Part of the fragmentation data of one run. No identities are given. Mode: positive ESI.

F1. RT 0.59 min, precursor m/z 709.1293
88.112 (12)
89.110 (12)
237.086 (8)
311.008 (7)
349.039 (8)
353.951 (7)
367.066 (7)
413.987 (11)
441.145 (9)
451.455 (6)
479.188 (7)
501.078 (8)
602.029 (8)
621.974 (10)
622.028 (100)
623.030 (16)
644.013 (6)
705.951 (12)

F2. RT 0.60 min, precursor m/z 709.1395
88.113 (17)
151.084 (6)
229.930 (6)
264.046 (5)
296.034 (7)
339.214 (6)
351.966 (12)
404.030 (6)
455.986 (11)
468.230 (6)
558.015 (7)
622.032 (100)
623.036 (9)
625.150 (6)
641.430 (6)
645.980 (7)
683.997 (6)
705.979 (16)

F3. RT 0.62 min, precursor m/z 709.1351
88.112 (13)
204.973 (4)
455.978 (3)
477.992 (4)
540.009 (11)
558.009 (4)
622.026 (100)
623.035 (7)

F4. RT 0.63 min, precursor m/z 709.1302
88.112 (11)
246.982 (3)
287.944 (7)
393.969 (5)
477.994 (4)
540.006 (11)
558.029 (5)
621.953 (5)
622.028 (100)
623.037 (11)
624.036 (8)
625.036 (4)
705.971 (4)

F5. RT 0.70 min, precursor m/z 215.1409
76.039 (3)
84.081 (3)
85.025 (3)
107.086 (4)
116.071 (100)
129.117 (5)
142.964 (3)
149.938 (4)
152.071 (4)
156.984 (3)
171.071 (5)
215.140 (59)

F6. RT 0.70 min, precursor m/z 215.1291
87.043 (3)
103.041 (4)
116.070 (100)
117.071 (9)
118.087 (4)
144.099 (4)
169.138 (3)
171.096 (4)
196.098 (3)

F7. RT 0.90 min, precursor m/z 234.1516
84.080 (12)
86.097 (19)
87.101 (12)
96.087 (9)
106.030 (10)
119.005 (9)
121.028 (12)
125.057 (8)
128.102 (8)
132.101 (26)
169.130 (11)
187.146 (100)
189.776 (6)
207.018 (8)
211.928 (7)
215.100 (7)
215.140 (40)
226.038 (11)

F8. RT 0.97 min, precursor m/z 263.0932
84.082 (10)
99.038 (8)
133.103 (7)
146.047 (14)
147.080 (6)
177.017 (7)
180.026 (7)
190.037 (7)
193.075 (8)
199.103 (8)
204.075 (8)
231.064 (10)
241.125 (8)
246.061 (8)
247.046 (10)
247.104 (8)
249.008 (7)
263.097 (100)

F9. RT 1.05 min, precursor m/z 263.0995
86.094 (8)
101.076 (4)
115.019 (4)
132.103 (6)
133.103 (4)
149.085 (5)
154.933 (4)
171.078 (4)
192.054 (6)
195.066 (4)
197.124 (4)
199.096 (13)
217.079 (4)
222.072 (4)
232.078 (16)
239.970 (4)
246.064 (4)
263.096 (100)

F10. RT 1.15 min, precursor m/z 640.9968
125.992 (23)
208.924 (16)
257.160 (20)
271.935 (20)
291.132 (21)
292.948 (18)
336.994 (22)
389.054 (21)
392.428 (25)
421.196 (17)
441.659 (27)
449.929 (17)
558.371 (21)
566.099 (18)
574.570 (18)
602.013 (18)
639.181 (30)
641.005 (100)

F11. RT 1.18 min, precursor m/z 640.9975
129.100 (22)
139.044 (21)
173.013 (21)
251.064 (32)
301.078 (28)
311.037 (22)
347.844 (29)
384.056 (23)
435.103 (27)
445.014 (20)
475.079 (27)
505.550 (36)
507.054 (21)
577.948 (23)
582.022 (22)
602.023 (45)
628.743 (27)
640.997 (100)

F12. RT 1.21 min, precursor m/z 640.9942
137.046 (29)
192.038 (41)
224.022 (37)
234.933 (37)
247.927 (32)
288.009 (37)
331.154 (32)
379.025 (39)
428.480 (35)
437.994 (37)
451.469 (32)
473.006 (36)
522.000 (30)
540.000 (36)
579.683 (39)
602.025 (100)
631.583 (35)
639.074 (66)

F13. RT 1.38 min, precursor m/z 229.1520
86.098 (29)
94.066 (8)
116.056 (6)
116.069 (11)
130.066 (9)
140.989 (7)
163.938 (11)
164.974 (6)
183.111 (6)
186.072 (6)
186.948 (6)
186.993 (6)
187.127 (6)
197.046 (6)
198.038 (7)
210.132 (7)
225.961 (7)
229.155 (100)

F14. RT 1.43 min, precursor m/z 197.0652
81.042 (6)
107.070 (9)
110.008 (8)
140.035 (7)
151.091 (8)
152.931 (11)
154.967 (11)
158.057 (9)
172.977 (11)
178.923 (7)
192.980 (6)
195.043 (15)
197.066 (100)

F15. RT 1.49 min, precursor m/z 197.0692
126.953 (5)
151.072 (8)
152.108 (9)
152.963 (5)
153.989 (8)
154.135 (6)
172.954 (6)
174.978 (4)
179.065 (6)
179.083 (12)
181.082 (7)
186.036 (9)
190.957 (6)
192.003 (12)
194.097 (10)
197.070 (100)

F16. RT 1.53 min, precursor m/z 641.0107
159.074 (45)
209.198 (37)
281.946 (35)
344.187 (48)
359.039 (45)
370.963 (48)
374.015 (35)
398.155 (45)
421.123 (37)
425.950 (40)
443.193 (38)
502.154 (46)
523.217 (45)
532.797 (51)
538.096 (35)
539.984 (42)
602.026 (100)
615.436 (37)

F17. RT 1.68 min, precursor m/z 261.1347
84.048 (31)
86.095 (100)
116.067 (30)
130.044 (28)
132.959 (26)
153.056 (29)
161.090 (27)
186.931 (29)
197.160 (29)
198.114 (34)
228.071 (25)
244.115 (31)
255.920 (27)

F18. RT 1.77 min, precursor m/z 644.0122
203.100 (10)
212.099 (9)
249.128 (11)
261.048 (13)
269.171 (8)
274.096 (9)
327.039 (9)
376.165 (10)
445.235 (8)
453.203 (10)
498.001 (10)
528.224 (9)
540.013 (16)
551.592 (9)
557.509 (9)
615.384 (9)
641.006 (21)
644.014 (100)

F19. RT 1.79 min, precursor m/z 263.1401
86.098 (30)
102.052 (5)
120.080 (5)
138.018 (4)
150.053 (11)
153.070 (5)
178.087 (6)
187.005 (5)
188.107 (5)
215.087 (4)
245.231 (6)
250.125 (5)
258.147 (5)
259.951 (6)
260.722 (7)
261.013 (8)
261.132 (100)
263.137 (77)

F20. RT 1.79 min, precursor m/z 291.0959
231.087 (11)
232.087 (4)
289.089 (100)

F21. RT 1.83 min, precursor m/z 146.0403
102.976 (28)
122.014 (19)
127.069 (13)
128.040 (34)
130.072 (21)
132.044 (20)
133.032 (53)
134.033 (29)
146.042 (100)

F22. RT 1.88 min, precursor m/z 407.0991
96.045 (8)
104.052 (7)
152.105 (8)
152.987 (11)
176.070 (10)
202.035 (8)
227.076 (8)
249.159 (7)
276.017 (7)
287.147 (13)
308.137 (7)
320.115 (10)
327.132 (11)
331.147 (7)
333.105 (9)
359.244 (7)
392.177 (8)
407.095 (100)

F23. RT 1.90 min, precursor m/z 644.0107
177.067 (5)
230.093 (6)
331.954 (8)
363.178 (7)
400.187 (6)
429.126 (8)
484.041 (7)
513.656 (6)
527.595 (7)
538.016 (9)
560.144 (8)
563.028 (7)
596.008 (6)
601.285 (6)
630.271 (8)
641.007 (16)
641.502 (20)
644.008 (100)

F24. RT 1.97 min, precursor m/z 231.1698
86.097 (12)
98.103 (7)
102.052 (6)
116.072 (19)
117.072 (11)
129.106 (11)
132.084 (9)
132.105 (16)
163.120 (7)
168.109 (7)
185.163 (15)
187.143 (6)
194.092 (7)
195.002 (9)
197.125 (11)
213.064 (7)
217.039 (6)
231.168 (100)

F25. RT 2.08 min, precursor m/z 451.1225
105.046 (9)
129.063 (9)
198.095 (9)
218.088 (10)
234.036 (9)
241.103 (11)
245.114 (11)
248.148 (11)
284.115 (10)
292.134 (10)
318.086 (9)
326.120 (13)
331.172 (16)
332.178 (22)
339.860 (11)
448.697 (9)
449.198 (28)
451.122 (100)

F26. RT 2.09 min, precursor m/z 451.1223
84.082 (5)
111.041 (5)
136.080 (5)
142.938 (6)
213.094 (6)
233.166 (5)
242.124 (7)
256.073 (7)
287.142 (5)
331.180 (15)
336.145 (5)
337.960 (6)
350.163 (5)
371.161 (7)
395.159 (5)
435.199 (10)
449.231 (10)
451.123 (100)

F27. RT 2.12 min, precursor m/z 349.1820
86.096 (11)
120.078 (19)
132.078 (11)
135.045 (11)
152.920 (10)
159.076 (15)
202.057 (11)
234.104 (11)
235.111 (11)
269.031 (10)
284.123 (12)
287.182 (10)
291.003 (10)
306.099 (13)
316.155 (10)
327.663 (11)
332.165 (15)
349.185 (100)

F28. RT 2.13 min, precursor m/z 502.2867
141.106 (10)
143.118 (11)
156.093 (8)
157.077 (9)
187.109 (100)
187.144 (48)
215.139 (25)
238.141 (10)
243.121 (13)
244.090 (10)
288.157 (20)
316.182 (17)
364.722 (10)
378.144 (10)
446.999 (10)
472.153 (9)
499.295 (10)
502.288 (16)

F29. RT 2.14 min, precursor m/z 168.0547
84.958 (5)
102.969 (3)
117.035 (3)
119.002 (2)
121.079 (2)
123.086 (4)
125.032 (2)
125.982 (2)
126.045 (12)
132.985 (2)
135.049 (3)
139.055 (16)
146.040 (5)
148.056 (12)
154.036 (3)
154.981 (3)
155.053 (2)
168.054 (100)

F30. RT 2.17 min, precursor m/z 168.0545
104.032 (1)
113.037 (2)
117.037 (1)
118.999 (1)
122.041 (1)
126.044 (8)
133.015 (2)
133.031 (1)
135.049 (2)
139.052 (15)
145.018 (1)
146.043 (2)
147.042 (1)
148.057 (7)
155.046 (4)
162.008 (1)
163.026 (2)
168.054 (100)

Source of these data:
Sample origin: Homo sapiens
Acquired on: maXis
Preparation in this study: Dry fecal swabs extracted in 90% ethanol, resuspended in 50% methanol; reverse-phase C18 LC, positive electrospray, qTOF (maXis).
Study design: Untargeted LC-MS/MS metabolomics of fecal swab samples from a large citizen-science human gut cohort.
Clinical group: unhealthy (not otherwise specified)
Extract: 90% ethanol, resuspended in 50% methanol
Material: feces
Project: AmericanGut3K dataset
